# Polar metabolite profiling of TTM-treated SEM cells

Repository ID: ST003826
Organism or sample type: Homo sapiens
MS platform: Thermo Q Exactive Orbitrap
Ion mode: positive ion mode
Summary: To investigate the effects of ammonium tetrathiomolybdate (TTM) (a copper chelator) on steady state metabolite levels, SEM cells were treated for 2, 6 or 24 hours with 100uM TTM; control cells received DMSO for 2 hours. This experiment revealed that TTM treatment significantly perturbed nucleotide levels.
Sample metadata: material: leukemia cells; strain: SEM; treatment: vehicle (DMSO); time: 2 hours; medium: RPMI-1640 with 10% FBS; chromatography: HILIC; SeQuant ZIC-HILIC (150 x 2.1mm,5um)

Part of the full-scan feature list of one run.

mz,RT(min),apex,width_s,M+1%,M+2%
97.992,12.02,1.4e5,37,-,-
365.120,12.02,1.3e5,20,-,-
828.259,12.02,1.2e5,25,-,-
125.071,12.03,8.9e5,80,7,-
206.067,12.03,2.0e5,19,-,-
505.976,12.05,3.5e5,21,-,-
210.101,12.05,1.2e5,242,-,-
543.961,12.05,1.1e5,20,-,-
112.051,12.07,1.3e5,28,-,-
341.004,12.09,1.3e5,20,-,-
245.027,12.11,6.4e5,14,-,-
331.078,12.11,3.7e5,15,-,-
240.072,12.11,3.7e5,13,-,-
368.083,12.11,2.7e5,25,-,-
205.035,12.11,2.1e5,13,-,-
390.066,12.11,1.6e5,25,-,-
378.067,12.11,1.1e5,39,-,-
322.993,12.13,2.3e5,21,-,-
261.001,12.13,1.0e5,13,-,-
606.087,12.17,1.2e5,15,-,-
372.114,12.19,1.3e5,25,-,-
477.087,12.21,9.2e4,45,-,-
400.146,12.25,1.4e5,27,-,-
208.046,12.29,5.6e5,25,-,-
360.093,12.29,2.6e5,18,-,-
377.071,12.29,2.1e5,29,-,-
292.103,12.29,1.5e5,15,-,-
301.067,12.29,1.3e5,32,-,-
375.104,12.37,1.8e5,15,-,-
988.471,12.37,9.2e4,9,-,-
306.094,12.39,1.7e5,12,-,-
343.028,12.43,1.5e5,13,-,-
354.068,12.43,1.0e5,48,-,-
189.160,12.45,2.3e5,31,-,-
243.966,12.45,1.1e5,20,-,-
395.094,12.51,9.8e4,22,-,-
167.082,12.55,4.7e5,72,-,-
188.176,12.55,4.2e5,77,12,-
241.119,12.55,2.8e5,51,-,-
369.250,12.55,1.9e5,35,-,-
376.050,12.55,1.7e5,41,-,-
336.057,12.55,1.5e5,30,-,-
397.090,12.55,1.1e5,37,-,-
341.049,12.58,2.2e5,27,-,-
309.046,12.58,1.9e5,13,-,-
331.028,12.60,1.8e5,14,-,-
399.125,12.60,9.7e4,31,-,-
364.125,12.68,1.6e5,25,-,-
373.039,12.68,1.4e5,19,-,-
345.044,12.68,9.5e4,39,-,-
152.057,12.74,1.3e5,24,-,-
545.983,12.78,3.4e5,25,-,-
371.094,12.78,1.6e5,17,32,-
456.100,12.78,1.1e5,31,-,-
278.088,12.80,3.1e5,15,-,-
133.098,12.80,1.6e5,31,-,-
260.133,12.80,1.1e5,41,-,-
249.072,12.84,1.4e5,13,-,-
339.057,12.86,3.0e5,15,-,-
988.475,12.86,1.1e5,9,-,-
356.120,12.86,9.8e4,25,-,-
213.001,12.86,9.5e4,12,-,-
428.105,12.86,9.5e4,78,-,-
156.085,12.88,2.0e5,49,-,-
405.011,12.88,9.9e4,13,-,-
328.088,12.88,9.7e4,22,-,-
333.044,12.90,1.7e5,27,-,-
115.087,12.90,1.1e5,65,-,-
259.129,12.94,9.0e5,44,-,-
197.093,12.94,3.9e5,67,-,-
230.122,13.02,1.6e5,30,-,-
144.102,13.06,2.0e5,33,-,-
161.129,13.08,4.6e5,27,-,-
160.076,13.08,1.2e5,79,-,-
276.994,13.14,1.2e5,15,-,-
714.646,13.16,9.4e4,13,-,-
279.035,13.20,1.3e5,13,-,-
324.093,13.22,1.6e5,20,-,-
301.017,13.22,1.4e5,17,-,-
356.083,13.24,2.0e5,19,-,-
227.103,13.35,8.8e5,63,-,-
331.028,13.35,1.8e5,31,-,-
319.162,13.35,1.0e5,25,-,-
309.047,13.35,9.4e4,32,-,-
289.140,13.37,6.1e5,30,12,-
255.098,13.41,1.1e5,43,-,-
219.098,13.43,1.5e5,26,-,-
228.106,13.43,1.0e5,63,-,-
392.120,13.43,9.9e4,18,-,-
714.729,13.53,1.2e5,13,-,-
366.042,13.55,3.8e5,17,-,-
257.114,13.55,3.3e5,66,-,-
425.141,13.55,1.4e5,14,-,-
297.193,13.55,1.3e5,151,-,-
166.098,13.55,1.1e5,332,-,-
362.031,13.55,1.1e5,17,-,-
555.148,13.59,1.5e5,14,27,-
665.130,13.61,8.1e5,11,25,-
380.131,13.61,5.6e5,13,13,-
276.072,13.61,3.6e5,14,-,-
286.056,13.61,3.3e5,13,-,-
194.045,13.61,2.7e5,15,-,-
212.056,13.61,2.5e5,14,-,-
258.061,13.61,2.4e5,15,-,-
216.106,13.61,2.0e5,38,-,-
388.024,13.61,9.1e4,15,-,-
382.016,13.63,9.6e4,17,-,-
287.124,13.65,1.3e5,64,-,-
286.250,13.65,1.1e5,287,-,-
246.182,13.67,3.1e5,32,-,-
373.161,13.67,1.6e5,31,-,-
129.103,13.79,1.1e5,40,-,-
130.087,13.85,7.8e5,27,6,-
317.062,13.85,1.6e5,26,-,-
84.081,13.89,1.2e5,28,-,-
176.092,13.94,3.3e5,32,-,-
154.124,13.96,1.9e5,32,-,-
128.071,13.96,1.1e5,64,-,-
275.124,14.10,3.4e5,76,15,-
246.117,14.16,2.3e5,27,-,-
189.088,14.22,1.7e5,34,-,-
381.078,14.24,9.0e4,16,-,-
175.126,14.36,4.1e5,22,-,-
130.098,14.38,6.0e5,31,-,-
175.111,14.38,5.0e5,15,-,-
305.135,14.38,2.5e5,32,-,-
175.130,14.38,2.0e5,29,-,-
304.030,14.40,2.7e5,15,-,-
326.013,14.40,1.2e5,19,-,-
175.107,14.40,1.1e5,22,-,-
70.065,14.42,1.7e5,32,-,-
448.365,14.42,1.2e5,204,-,-
147.092,14.42,9.1e4,188,-,-
219.083,14.44,1.9e5,25,-,-
167.104,14.44,1.4e5,25,-,-
122.085,14.44,1.1e5,31,-,-
391.053,14.44,9.1e4,27,-,-
176.117,14.46,9.6e5,29,7,-
243.098,14.46,2.3e5,50,-,-
157.109,14.46,9.5e4,31,-,-
127.098,14.48,1.3e5,27,-,-
184.124,14.50,8.9e5,29,-,-
158.093,14.50,7.1e5,35,-,-
116.071,14.50,5.3e5,38,-,-
175.112,14.50,4.9e5,19,-,-
184.130,14.50,2.7e5,27,-,-
185.119,14.50,1.5e5,18,-,-
229.092,14.50,9.1e4,19,-,-
197.101,14.52,6.0e5,25,-,-
207.110,14.52,1.7e5,26,-,-
253.097,14.52,1.3e5,28,-,-
185.136,14.54,1.4e5,26,-,-
138.106,14.55,1.9e5,27,-,-
185.119,14.57,1.4e5,31,-,-
185.135,14.57,1.1e5,27,-,-
252.138,14.63,1.1e5,211,-,-
272.145,14.63,9.8e4,179,-,-
189.135,14.85,2.3e5,23,-,-
183.077,14.87,1.4e5,60,-,-
341.219,14.87,1.1e5,255,-,-
205.082,15.27,1.3e5,42,-,-
123.041,15.29,9.3e4,218,-,-
114.068,15.54,1.0e5,73,-,-
113.067,15.60,1.0e5,36,-,-
113.068,15.60,9.5e4,45,-,-
163.133,15.66,9.1e4,243,-,-
96.045,15.80,1.4e5,83,-,-
436.343,15.86,2.4e5,89,32,-
185.093,15.88,5.1e5,6,-,-
276.196,15.90,2.9e5,266,-,-
239.140,15.92,7.2e5,316,-,-
391.962,15.92,1.3e5,224,-,-
123.081,15.92,1.1e5,314,-,-
193.144,15.94,9.3e4,366,-,-
214.100,15.96,1.0e5,74,-,-
327.009,15.98,4.0e5,359,-,-
329.006,15.98,3.7e5,348,-,-
149.060,15.98,1.1e5,359,-,-
277.201,15.98,1.1e5,253,-,-
117.139,15.98,1.0e5,373,-,-
205.087,15.98,9.8e4,179,-,-
170.118,16.00,2.0e5,351,-,-
190.050,16.00,1.4e5,423,-,-
143.082,16.00,1.4e5,57,-,-
383.219,16.00,1.1e5,161,-,-
199.181,16.02,1.1e5,415,-,-
169.134,16.02,1.0e5,168,-,-
132.102,16.04,1.1e5,160,-,-
240.143,16.04,1.0e5,175,-,-
168.139,16.06,4.3e5,175,-,-
193.134,16.06,2.5e5,332,-,-
198.113,16.06,1.2e5,223,-,-
173.118,16.08,9.3e4,152,-,-
172.134,16.10,9.5e5,310,-,-
146.981,16.10,4.2e5,503,-,-
212.128,16.10,1.3e5,85,-,-
217.192,16.12,9.6e4,58,-,-
428.277,16.14,2.4e5,86,-,-
152.048,16.16,9.4e5,725,-,-
284.198,16.16,4.9e5,81,17,-
155.107,16.16,2.1e5,308,-,-
109.102,16.16,1.9e5,345,-,-
244.191,16.16,1.8e5,113,-,-
86.060,16.16,1.2e5,177,-,-
173.137,16.16,1.0e5,131,-,-
171.150,16.18,3.5e5,446,-,-
156.139,16.18,1.9e5,505,-,-
241.155,16.18,1.7e5,167,-,-
254.176,16.18,1.1e5,114,-,-
180.045,16.20,1.4e5,343,-,-
279.160,16.24,2.6e5,335,-,-
218.187,16.24,2.5e5,166,-,-
172.117,16.24,2.0e5,166,-,-
229.200,16.24,1.2e5,75,-,-
144.983,16.26,9.7e5,511,-,-
396.917,16.26,1.2e5,210,-,-
313.177,16.26,1.0e5,172,-,-
331.003,16.28,1.4e5,180,-,-
273.254,16.28,1.0e5,59,-,-
400.245,16.36,9.9e4,181,-,-
100.076,16.40,1.1e5,428,-,-
185.093,16.52,5.7e5,7,-,-
219.098,16.52,1.7e5,6,-,-
201.088,16.52,1.5e5,8,-,-
203.067,16.52,1.2e5,6,-,-
177.088,16.52,1.2e5,6,-,-
147.077,16.54,3.8e5,6,-,-
128.954,16.75,7.3e5,127,-,-
147.040,16.93,2.0e5,10,-,-
189.087,16.93,1.8e5,10,-,-
185.093,16.99,8.8e5,8,10,-
147.077,16.99,8.3e5,11,-,-
201.088,16.99,3.6e5,10,-,-
111.056,16.99,3.3e5,18,-,-
219.098,16.99,3.2e5,11,-,-
177.088,16.99,2.8e5,12,-,-
117.066,16.99,2.5e5,37,-,-
141.066,16.99,2.2e5,11,-,-
203.067,16.99,2.1e5,11,-,-
139.051,16.99,2.0e5,150,-,-
104.107,16.99,1.9e5,10,-,-
129.066,16.99,1.7e5,17,-,-
203.103,16.99,1.6e5,10,-,-
174.088,16.99,1.6e5,11,-,-
171.077,16.99,1.6e5,11,-,-
159.077,16.99,1.5e5,17,-,-
127.051,16.99,1.2e5,18,-,-
169.098,16.99,1.1e5,14,-,-
173.093,16.99,1.1e5,11,-,-
155.046,16.99,1.1e5,11,-,-
168.069,16.99,9.3e4,17,-,-
99.056,16.99,9.2e4,189,-,-
185.093,17.19,8.0e5,5,-,-
201.088,17.19,2.4e5,5,-,-
219.098,17.19,2.4e5,10,-,-
104.107,17.19,1.4e5,5,-,-
171.077,17.19,1.4e5,10,-,-
185.056,17.19,1.3e5,7,-,-
117.114,17.19,1.2e5,98,-,-
346.983,17.35,1.0e5,162,-,-
322.911,17.39,1.2e5,200,-,-
440.945,17.43,1.8e5,62,-,-
250.052,17.55,1.8e5,162,-,-
311.946,17.57,1.4e5,167,-,-
119.040,17.61,9.3e4,147,-,-
197.017,17.67,1.4e5,159,-,-
261.122,17.67,1.1e5,158,-,-
218.937,17.75,9.2e4,68,-,-
452.882,17.77,2.8e5,69,-,-
378.902,17.77,1.6e5,95,-,-
143.040,17.79,3.9e5,184,-,-
351.938,17.79,2.7e5,134,15,-
161.051,17.79,1.8e5,161,-,-
400.889,17.79,1.5e5,198,33,-
140.959,17.79,9.2e4,75,-,-
375.938,17.83,2.3e5,159,17,-
278.904,17.83,1.3e5,71,-,-
382.878,17.83,1.2e5,200,-,-
274.995,17.83,1.1e5,181,-,-
393.949,17.83,1.1e5,96,-,-
297.961,17.85,1.3e5,71,-,-
256.984,17.85,9.4e4,199,-,-
198.002,17.91,1.0e5,146,-,-
193.095,17.93,1.0e5,66,-,-
374.904,18.01,3.5e5,53,17,12
438.843,18.01,1.6e5,41,-,-
202.922,18.09,1.4e5,20,-,-
422.868,18.09,1.2e5,17,-,-
105.066,18.09,1.1e5,28,-,-
378.876,18.09,9.2e4,12,-,-
296.927,18.11,1.5e5,18,-,-
202.934,18.11,1.0e5,12,-,-
129.139,18.15,4.4e5,38,-,-
250.892,18.15,2.6e5,12,-,-
290.885,18.15,2.5e5,10,-,-
202.069,18.15,1.2e5,18,-,-
218.949,18.15,1.0e5,11,-,-
462.821,18.17,9.1e4,10,-,-
160.181,18.27,3.9e5,126,-,-
158.166,18.27,3.5e5,103,-,-
179.036,18.27,2.0e5,20,-,-
837.729,18.31,9.7e4,6,-,-
135.102,18.33,2.5e5,401,-,-
970.750,18.33,1.1e5,6,-,-
217.105,18.35,6.4e5,43,-,-
199.170,18.35,9.7e4,281,-,-
420.319,18.35,9.5e4,16,-,-
299.183,18.37,1.4e5,13,-,-
315.178,18.37,1.3e5,7,-,-
180.964,18.39,3.8e5,42,-,-
378.880,18.39,1.3e5,8,-,-
447.348,18.39,9.7e4,12,-,-
234.929,18.40,6.6e5,21,-,-
395.996,18.40,1.7e5,473,-,-
877.750,18.40,1.4e5,6,-,-
128.945,18.42,5.5e5,13,-,-
793.767,18.42,3.4e5,21,-,-
396.849,18.42,1.8e5,8,-,-
212.033,18.44,6.7e5,28,-,-
612.839,18.44,6.1e5,22,-,-
539.848,18.44,5.9e5,15,-,-
526.833,18.44,4.5e5,21,-,-
128.963,18.44,4.5e5,28,-,-
315.937,18.44,3.7e5,13,-,-
908.748,18.44,3.6e5,13,-,-
677.314,18.44,2.2e5,14,-,-
249.965,18.44,2.0e5,26,-,-
209.973,18.44,2.0e5,21,-,-
750.305,18.44,1.8e5,26,-,-
413.860,18.44,1.7e5,7,-,-
296.052,18.44,1.6e5,8,-,-
484.896,18.44,1.5e5,15,-,-
541.821,18.46,9.0e5,18,-,-
519.840,18.46,8.3e5,18,-,-
603.821,18.46,6.9e5,20,-,-
581.839,18.46,6.7e5,22,-,-
111.092,18.46,5.8e5,16,-,-
273.168,18.46,5.5e5,50,-,-
408.870,18.46,4.8e5,16,-,-
699.798,18.46,4.8e5,16,-,-
815.749,18.46,4.6e5,16,-,-
937.778,18.46,4.0e5,11,-,-
248.931,18.46,3.5e5,14,-,-
824.768,18.46,3.2e5,23,-,-
292.877,18.46,3.2e5,20,-,-
215.126,18.46,3.0e5,14,-,-
157.084,18.46,2.6e5,28,-,-
261.131,18.46,2.6e5,33,-,-
162.009,18.46,2.5e5,38,-,-
442.902,18.46,1.8e5,17,-,-
75.201,18.46,1.7e5,17,-,-
70.753,18.46,1.6e5,22,-,-
317.194,18.46,1.6e5,16,-,-
253.932,18.46,1.3e5,18,-,-
448.851,18.48,7.2e5,20,-,-
950.741,18.48,5.3e5,20,-,-
751.775,18.48,4.9e5,14,-,-
910.724,18.48,4.3e5,17,-,-
194.115,18.48,3.5e5,18,-,-
739.315,18.48,3.3e5,16,101,-
697.323,18.48,3.3e5,13,-,-
213.147,18.48,2.9e5,23,-,-
106.972,18.48,2.8e5,31,-,-
250.949,18.48,2.6e5,24,-,-
711.757,18.48,2.5e5,30,-,-
814.278,18.48,2.2e5,18,-,-
689.776,18.48,2.1e5,15,-,-
104.993,18.48,1.9e5,22,-,-
976.669,18.48,1.8e5,15,-,-
84.964,18.48,1.7e5,11,-,-
250.178,18.48,1.5e5,17,-,-
355.930,18.48,1.4e5,16,-,-
694.849,18.50,9.1e5,21,-,-
813.776,18.50,8.7e5,9,-,-
864.786,18.50,8.4e5,15,-,-
645.812,18.50,7.3e5,8,-,-
875.777,18.50,7.1e5,16,-,-
886.768,18.50,6.6e5,16,-,-
771.786,18.50,6.4e5,23,-,-
72.081,18.50,6.0e5,152,-,-
740.787,18.50,5.2e5,18,-,-
709.785,18.50,4.8e5,22,-,-
870.704,18.50,4.2e5,16,-,-
895.787,18.50,4.2e5,13,-,-
105.043,18.50,4.1e5,22,-,-
583.812,18.50,3.8e5,18,-,-
762.768,18.50,3.6e5,23,-,-
572.853,18.50,3.6e5,11,-,-
656.834,18.50,3.2e5,17,-,-
169.980,18.50,2.9e5,21,-,-
317.916,18.50,2.8e5,20,-,-
805.762,18.50,2.6e5,16,-,-
422.886,18.50,2.4e5,22,-,-
462.879,18.50,2.3e5,18,-,-
466.888,18.50,2.3e5,23,-,-
823.297,18.50,2.2e5,17,-,-
236.934,18.50,2.1e5,16,-,-
256.059,18.50,2.0e5,24,-,-
635.322,18.50,1.9e5,16,-,-
941.724,18.50,1.6e5,6,-,-
